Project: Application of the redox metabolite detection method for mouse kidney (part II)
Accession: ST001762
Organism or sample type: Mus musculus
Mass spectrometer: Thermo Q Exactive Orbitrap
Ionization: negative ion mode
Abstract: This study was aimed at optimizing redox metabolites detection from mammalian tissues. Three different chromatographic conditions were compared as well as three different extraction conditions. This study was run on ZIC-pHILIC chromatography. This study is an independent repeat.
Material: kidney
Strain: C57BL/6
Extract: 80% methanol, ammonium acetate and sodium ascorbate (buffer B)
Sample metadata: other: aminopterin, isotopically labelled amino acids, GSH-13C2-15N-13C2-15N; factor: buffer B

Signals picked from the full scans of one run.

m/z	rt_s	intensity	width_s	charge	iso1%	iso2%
667.067	709	1.8e5	15	1	33	55
655.112	709	1.6e5	13	1	21	-
273.002	709	1.5e5	12	-	-	-
709.116	709	1.4e5	11	-	-	-
617.155	709	1.1e5	11	1	33	13
313.004	709	9.5e4	56	-	-	-
731.100	709	9.3e4	13	-	-	-
138.971	709	7.9e4	20	-	-	-
259.013	709	6.5e4	18	-	-	-
665.216	709	6.1e4	13	1	38	-
677.095	709	6.0e4	14	1	31	-
339.027	709	4.7e4	16	-	-	-
229.047	710	8.5e4	12	-	-	-
334.026	710	5.0e4	14	-	-	-
216.910	711	2.6e5	13	-	-	-
198.004	711	5.8e4	150	-	-	-
170.997	711	4.6e4	61	-	-	-
118.942	713	4.0e5	17	-	-	-
158.935	713	1.7e5	17	-	-	-
174.937	713	1.6e5	11	-	-	-
200.986	713	1.4e5	31	-	-	-
361.042	713	1.4e5	11	-	-	-
270.925	713	1.2e5	9	-	-	-
98.956	713	1.1e5	13	-	-	-
318.095	713	1.0e5	9	-	-	-
216.919	713	1.0e5	17	-	-	-
252.924	713	9.5e4	13	-	-	-
252.915	713	9.4e4	10	-	-	-
174.041	713	8.9e4	13	-	-	-
194.928	713	8.3e4	13	-	-	-
152.918	713	7.7e4	17	-	-	-
194.937	713	6.6e4	13	-	-	-
192.910	713	6.0e4	17	-	-	-
348.903	713	5.9e4	7	-	-	-
218.944	713	5.5e4	15	-	-	-
246.026	713	5.5e4	7	-	-	-
238.901	713	5.4e4	20	-	-	-
137.941	713	5.4e4	140	-	-	-
275.017	713	4.7e4	14	-	-	-
173.009	716	2.1e5	20	-	-	-
